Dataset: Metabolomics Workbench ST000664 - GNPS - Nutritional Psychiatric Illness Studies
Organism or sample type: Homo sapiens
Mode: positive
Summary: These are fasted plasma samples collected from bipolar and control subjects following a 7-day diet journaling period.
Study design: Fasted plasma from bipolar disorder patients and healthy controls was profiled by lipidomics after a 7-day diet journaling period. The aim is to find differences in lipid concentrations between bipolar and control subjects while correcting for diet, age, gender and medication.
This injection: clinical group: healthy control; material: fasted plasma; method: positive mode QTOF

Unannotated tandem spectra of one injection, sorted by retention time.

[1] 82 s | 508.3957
131.0829 22 / 163.1472 12 / 184.0740 49 / 195.0388 13 / 196.0375 11 / 223.1667 23 / 233.1381 12 / 237.1831 12 / 251.2129 12 / 341.2416 10 / 357.2749 14 / 375.3163 16 / 377.2676 31 / 391.2788 15 / 419.3242 19 / 455.3545 46 / 455.3762 18 / 473.3469 39 / 473.3654 72 / 491.2946 50 / 491.3660 100 / 491.3876 10

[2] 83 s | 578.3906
184.0730 12 / 395.1054 6 / 451.1693 12 / 502.3351 6 / 520.3387 100 / 561.2695 10 / 578.3946 15

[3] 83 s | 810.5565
557.1619 5 / 616.1714 53 / 793.5242 8 / 810.5498 100

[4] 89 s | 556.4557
343.2634 5 / 379.2832 6 / 391.3557 10 / 405.3716 5 / 467.3848 6 / 485.3987 7 / 503.4081 27 / 521.4169 100 / 539.4284 33 / 556.4498 13

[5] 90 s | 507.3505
105.0696 23 / 106.0727 7 / 111.0468 8 / 116.9605 8 / 119.0479 6 / 184.0746 11 / 195.0302 14 / 195.0408 35 / 249.1169 6 / 250.1158 6 / 267.1693 43 / 285.1707 9 / 285.1874 9 / 321.2034 10 / 366.2786 14 / 370.1689 28 / 425.1581 30 / 447.1729 8 / 490.2255 100 / 490.2448 36

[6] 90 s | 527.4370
59.0621 32 / 89.0597 2 / 133.0859 2 / 217.0138 1 / 327.2022 5 / 328.2054 6 / 386.2728 9 / 509.2834 9 / 510.4125 1 / 527.4398 100

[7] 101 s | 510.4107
104.1066 10 / 133.0927 11 / 184.0734 56 / 207.1785 7 / 285.2043 12 / 315.2694 13 / 357.2872 27 / 361.3002 14 / 375.3163 14 / 393.2935 5 / 411.3604 19 / 411.3847 5 / 457.3648 80 / 462.5508 21 / 475.3629 42 / 475.3841 38 / 478.3274 21 / 493.3920 100 / 502.3523 11 / 510.4041 43

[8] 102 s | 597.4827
59.0625 77 / 104.1079 65 / 184.0735 22 / 279.2237 5 / 285.0173 5 / 403.1805 14 / 420.1808 13 / 478.2595 6 / 479.2508 6 / 481.2674 15 / 497.3479 29 / 498.3387 33 / 513.1921 10 / 518.3115 13 / 535.2814 100 / 535.3037 9 / 535.3307 13 / 537.2796 7 / 537.3221 7 / 539.4426 10 / 579.3591 17

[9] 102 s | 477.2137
117.0065 6 / 129.0100 4 / 165.0328 25 / 183.0408 30 / 195.0293 9 / 229.0012 71 / 379.1100 13 / 435.1711 100 / 477.2129 76

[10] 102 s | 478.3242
86.0966 2 / 100.1140 2 / 147.0257 2 / 147.1124 2 / 165.0302 3 / 229.0110 3 / 245.0001 5 / 279.0990 4 / 297.1224 4 / 349.0684 2 / 377.0993 11 / 380.1045 3 / 405.1136 12 / 419.2457 4 / 419.2578 3 / 419.2776 4 / 433.1508 4 / 436.1701 18 / 461.1830 40 / 478.3312 100

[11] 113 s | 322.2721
97.9928 7 / 104.9953 8 / 117.0713 2 / 173.1370 9 / 204.1853 5 / 209.1755 7 / 251.2192 3 / 262.9794 11 / 269.2205 8 / 305.2419 9 / 305.2752 11 / 322.2715 100

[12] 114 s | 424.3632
71.0872 5 / 89.0619 10 / 133.0866 14 / 149.0207 8 / 177.1107 8 / 230.2504 5 / 239.1485 25 / 304.2133 6 / 323.1864 8 / 389.3150 4 / 407.3361 100 / 424.3577 74

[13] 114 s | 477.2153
117.0117 6 / 147.0187 6 / 159.0221 7 / 165.0299 20 / 183.0399 28 / 215.0843 5 / 229.0022 61 / 271.0580 8 / 379.1039 14 / 417.1538 16 / 435.1667 100 / 477.2091 68

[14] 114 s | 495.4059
111.1149 5 / 123.1261 8 / 195.0360 6 / 217.0177 12 / 301.0730 4 / 317.2460 14 / 333.2681 4 / 335.2557 30 / 375.3674 17 / 393.3709 11 / 417.3710 16 / 423.3492 12 / 435.1799 12 / 441.3728 45 / 459.3809 27 / 477.3958 93 / 478.2128 4 / 495.3992 100

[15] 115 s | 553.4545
59.0637 44 / 497.1082 7 / 536.3930 20 / 553.4551 100

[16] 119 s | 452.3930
59.0622 15 / 60.0705 4 / 85.0314 9 / 89.0626 23 / 133.0864 31 / 133.1018 5 / 177.1072 9 / 195.1306 7 / 239.1484 100 / 271.9698 5 / 279.2316 5 / 319.1961 14 / 389.3468 26 / 392.0430 5 / 399.3179 11 / 399.3285 5 / 417.2275 8 / 417.3288 19 / 417.3568 14 / 434.3742 5 / 435.3593 45 / 435.3784 26

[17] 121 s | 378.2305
256.9671 6 / 279.0939 14 / 319.1970 100 / 320.1983 8 / 337.2115 7 / 378.2263 16

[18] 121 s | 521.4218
184.0730 11 / 195.0371 17 / 213.0521 19 / 259.0159 17 / 341.2657 6 / 391.3517 7 / 401.1966 56 / 405.3683 5 / 409.1187 9 / 461.2097 11 / 465.1764 60 / 467.3805 30 / 477.2030 5 / 479.2068 13 / 485.3956 14 / 503.4056 97 / 510.3455 4 / 519.7360 7 / 521.4199 100

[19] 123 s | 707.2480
184.0779 5 / 217.0146 5 / 232.9798 5 / 324.9101 7 / 342.9193 10 / 427.0112 68 / 445.0225 23 / 457.1511 100 / 513.2078 42 / 513.2330 23 / 587.2493 4 / 707.2414 90

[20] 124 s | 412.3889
59.0630 62 / 100.1107 4 / 217.0197 11 / 218.0184 14 / 232.9886 7 / 293.0050 11 / 352.0460 8 / 412.3916 100

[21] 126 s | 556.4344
133.0883 12 / 177.1143 5 / 223.0610 3 / 241.1819 13 / 259.1925 4 / 281.0577 3 / 355.0691 7 / 357.0757 7 / 371.0888 3 / 371.2305 24 / 373.0816 8 / 434.2993 3 / 493.4125 3 / 498.3427 3 / 503.4131 8 / 511.3495 3 / 511.3790 4 / 521.4224 36 / 539.1374 5 / 539.4235 18 / 539.4410 7 / 556.4415 100

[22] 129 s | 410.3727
59.0627 50 / 149.0227 16 / 393.2314 5 / 393.2611 2 / 410.3752 100

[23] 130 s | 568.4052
184.0740 27 / 374.3066 8 / 492.3449 6 / 510.3570 100 / 533.4579 6 / 568.4018 17

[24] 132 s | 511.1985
104.1078 8 / 184.0733 36 / 185.0757 9 / 328.2980 2 / 455.1335 56 / 473.1518 3 / 493.3497 16 / 511.1983 100

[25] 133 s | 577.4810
88.0775 3 / 119.0849 5 / 185.1192 3 / 195.0354 2 / 263.2407 2 / 279.2299 3 / 375.3625 2 / 377.0945 2 / 391.3671 4 / 412.1836 3 / 433.1553 7 / 434.1544 5 / 435.3575 3 / 463.3731 2 / 489.2209 8 / 517.3659 2 / 532.2676 7 / 532.2873 7 / 541.4594 3 / 559.4685 24 / 575.6158 2 / 577.4786 100

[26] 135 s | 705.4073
217.0177 50 / 455.1359 27 / 511.1980 100 / 705.4117 56

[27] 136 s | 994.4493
377.0913 22 / 433.1532 43 / 489.2147 100 / 506.2439 32 / 865.2962 12 / 921.3505 5 / 977.4189 10 / 994.4457 37

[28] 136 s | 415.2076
295.1934 100 / 313.2049 24 / 355.2153 20 / 373.2298 4 / 415.2078 29

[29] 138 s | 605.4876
59.0622 12 / 117.1011 2 / 195.0317 3 / 217.0164 10 / 275.1173 2 / 348.1862 2 / 411.0411 5 / 411.0554 9 / 455.1180 1 / 485.3144 3 / 504.2085 1 / 525.4518 2 / 545.1047 2 / 545.2071 2 / 545.3051 2 / 545.3223 2 / 547.3297 2 / 547.3573 2 / 587.4016 4 / 587.4720 3 / 603.5488 4 / 605.4811 100

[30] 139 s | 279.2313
98.9757 76 / 116.9865 5 / 121.0278 6 / 149.0231 100 / 158.9967 46 / 159.0322 26 / 173.0541 14 / 177.0078 7 / 177.0465 4 / 183.0367 7 / 201.0465 92 / 219.0156 7 / 219.0535 15 / 219.0887 5 / 279.2301 28

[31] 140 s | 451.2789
59.0637 47 / 100.1076 12 / 147.1285 2 / 195.0335 12 / 295.1928 27 / 352.3224 7 / 355.2518 4 / 390.2007 12 / 390.9775 19 / 415.3463 8 / 415.3594 18 / 433.3715 23 / 451.2805 100

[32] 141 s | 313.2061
91.0553 50 / 149.0234 53 / 205.0872 12 / 295.1932 100 / 313.2032 40

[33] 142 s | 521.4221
59.0666 6 / 184.0716 22 / 187.1463 11 / 195.0348 100 / 279.2267 27 / 355.2831 5 / 389.3377 21 / 436.1591 23 / 467.3990 18 / 485.4058 42 / 503.4081 90

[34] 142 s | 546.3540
146.9815 6 / 195.0357 2 / 341.3067 12 / 487.2766 31 / 546.3478 100

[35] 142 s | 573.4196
116.9677 1 / 195.0346 13 / 256.9525 1 / 256.9706 3 / 317.1810 8 / 415.3261 2 / 451.7303 2 / 453.1803 23 / 453.1996 9 / 471.1908 9 / 471.2116 4 / 479.8645 1 / 513.2050 11 / 513.2344 6 / 513.2978 1 / 513.3234 9 / 541.3948 3 / 555.4263 2 / 573.4236 100

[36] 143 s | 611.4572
278.2202 8 / 279.2326 14 / 280.2307 14 / 295.1929 100 / 313.2047 31 / 355.2218 24 / 403.3550 5 / 404.3533 11 / 491.2258 5 / 526.2842 7 / 540.4560 4 / 551.4343 92 / 558.4559 22 / 558.4835 6 / 569.4437 12 / 576.4612 57 / 594.4758 52 / 611.4559 10

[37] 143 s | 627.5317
59.0617 100 / 195.0331 52 / 433.3312 60 / 433.3841 48 / 592.4552 14

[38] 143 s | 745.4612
232.9750 10 / 356.0723 5 / 489.2242 100 / 507.2245 7 / 507.2450 5 / 649.3970 7 / 685.3764 7 / 745.4656 23

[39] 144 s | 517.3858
167.0298 3 / 195.0386 4 / 217.0179 6 / 219.1311 2 / 223.0511 4 / 237.1463 14 / 239.1569 8 / 239.1682 2 / 301.2191 4 / 303.2187 4 / 405.1191 4 / 457.1449 2 / 461.1773 15 / 499.3699 2 / 517.3829 100

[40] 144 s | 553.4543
59.0622 21 / 184.0728 3 / 195.0337 1 / 217.0219 1 / 456.1512 17 / 512.1904 4 / 512.2088 4 / 517.4590 7 / 553.4506 100

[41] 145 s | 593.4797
109.0987 2 / 195.0353 6 / 279.2301 8 / 280.2386 5 / 293.2105 2 / 340.2521 3 / 341.2544 3 / 391.3645 3 / 399.3011 4 / 403.3637 7 / 421.3700 3 / 447.3516 3 / 453.1631 5 / 453.1914 3 / 522.4493 7 / 533.3653 2 / 539.4451 11 / 557.4550 8 / 558.4572 30 / 575.4657 28 / 576.4781 11 / 593.4753 100

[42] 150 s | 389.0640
116.9684 25 / 134.9795 4 / 195.0363 100 / 371.0545 19 / 389.0655 6

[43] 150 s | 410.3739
59.0624 33 / 71.0860 5 / 113.1300 7 / 149.0238 100 / 167.0356 10 / 217.0182 9 / 261.1488 5 / 279.1582 13 / 321.2088 6 / 328.2256 9 / 393.2328 34 / 393.3310 7 / 410.3785 55

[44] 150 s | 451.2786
59.0626 91 / 169.0229 7 / 195.0298 21 / 196.0416 5 / 201.1100 14 / 321.1999 27 / 378.2052 7 / 379.2448 26 / 391.2265 30 / 433.3592 39 / 433.3774 27 / 434.1592 25 / 451.2796 100

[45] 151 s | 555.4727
59.0626 19 / 195.0354 4 / 223.0674 8 / 282.0536 5 / 355.0698 13 / 356.0702 22 / 372.0962 19 / 377.0944 4 / 441.2271 7 / 497.2818 100 / 519.3541 7 / 538.2010 5 / 555.4673 76

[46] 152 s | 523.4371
145.1009 4 / 184.0743 16 / 195.0407 4 / 225.1862 4 / 279.2373 9 / 321.2117 5 / 403.2116 100 / 421.2246 8 / 436.1725 5 / 451.3884 5 / 459.4133 16 / 463.2188 23 / 469.3899 6 / 469.4227 10 / 481.2241 5 / 487.4097 8 / 505.4250 40 / 505.4576 14 / 523.4315 66

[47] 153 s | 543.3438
104.1086 11 / 162.9471 2 / 184.0734 8 / 240.0946 1 / 319.2272 1 / 321.2370 3 / 323.2182 2 / 341.3022 3 / 379.2548 2 / 459.2046 2 / 459.2349 1 / 472.4088 3 / 477.2371 4 / 483.1876 1 / 483.2651 1 / 490.4571 2 / 506.2891 2 / 506.3578 15 / 508.4427 9 / 513.8151 11 / 525.4524 1 / 543.3469 100

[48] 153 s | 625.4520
59.0632 2 / 104.1082 3 / 195.0367 1 / 343.2014 10 / 447.2167 1 / 459.2185 1 / 506.2921 1 / 525.3893 1 / 526.3678 1 / 565.1929 1 / 565.2711 1 / 565.3712 1 / 623.4420 1 / 625.4453 100

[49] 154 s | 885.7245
321.2100 48 / 339.2213 11 / 603.4653 100 / 885.7246 20

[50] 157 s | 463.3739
165.0872 5 / 195.0396 9 / 207.0265 4 / 297.0808 3 / 342.0236 4 / 403.2158 68 / 404.2174 3 / 427.3572 32 / 463.3741 100

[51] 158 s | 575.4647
232.9838 12 / 250.9915 5 / 389.3439 4 / 403.3519 5 / 417.3820 4 / 425.3415 9 / 461.3617 17 / 515.2385 100 / 516.2374 6 / 539.4396 7 / 557.4587 33 / 575.4608 80

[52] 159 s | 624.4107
59.0626 34 / 104.1082 2 / 184.0729 3 / 221.0799 2 / 295.0869 1 / 307.2679 2 / 430.2075 2 / 503.2357 6 / 504.2395 6 / 506.3015 6 / 525.3659 4 / 525.3986 3 / 553.4551 3 / 562.3159 18 / 564.1678 3 / 564.3220 3 / 589.4476 6 / 589.4733 3 / 589.4930 4 / 607.4486 6 / 607.4784 2 / 624.4115 100

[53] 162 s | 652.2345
133.0867 8 / 635.2867 100

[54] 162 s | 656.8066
525.1835 6 / 526.1879 5 / 527.1886 8 / 581.2411 18 / 582.2459 9 / 583.2464 45 / 637.3065 54 / 639.3135 100 / 640.3174 11 / 654.3304 7 / 656.8090 12

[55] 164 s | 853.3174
217.0169 28 / 659.2891 66 / 738.2380 3 / 853.3154 100

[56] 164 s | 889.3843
59.0614 6 / 195.0353 34 / 253.0893 100 / 695.3546 29 / 831.3348 9 / 889.3764 19

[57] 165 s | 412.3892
59.0634 52 / 100.1115 2 / 149.0295 5 / 232.9815 6 / 293.0024 15 / 311.0238 3 / 327.2238 3 / 352.0443 7 / 377.2643 2 / 395.2257 2 / 412.3914 100

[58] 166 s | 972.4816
581.2422 14 / 637.3054 100 / 654.3308 23 / 972.4780 18

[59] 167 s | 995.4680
581.2393 6 / 638.2960 16 / 638.3400 5 / 659.2873 100 / 683.3687 6 / 695.3506 21 / 695.3661 34

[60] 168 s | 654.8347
337.0234 5 / 393.0854 5 / 525.1786 14 / 581.2421 51 / 582.2458 11 / 637.3043 100 / 638.3080 32

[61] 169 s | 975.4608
525.1739 7 / 581.2248 15 / 582.2538 16 / 637.3011 100 / 638.3065 41 / 639.3245 9 / 654.3281 16 / 655.3163 5 / 659.2889 71 / 660.2941 34 / 913.3108 5 / 975.4628 87

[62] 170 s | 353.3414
69.0701 4 / 137.1323 5 / 146.8713 9 / 148.8902 25 / 232.9817 100 / 233.9828 12 / 250.9985 31 / 293.0041 63 / 294.0052 8 / 311.0210 18 / 353.3415 59

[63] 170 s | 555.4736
59.0629 20 / 223.0614 2 / 224.0692 2 / 267.0022 2 / 267.9967 1 / 281.0510 4 / 282.0507 3 / 349.1956 1 / 355.0569 1 / 355.0699 3 / 356.0693 9 / 371.1013 7 / 372.1012 13 / 391.2079 1 / 391.2679 1 / 473.2168 1 / 493.3160 1 / 538.4067 1 / 546.8411 1 / 555.4705 100
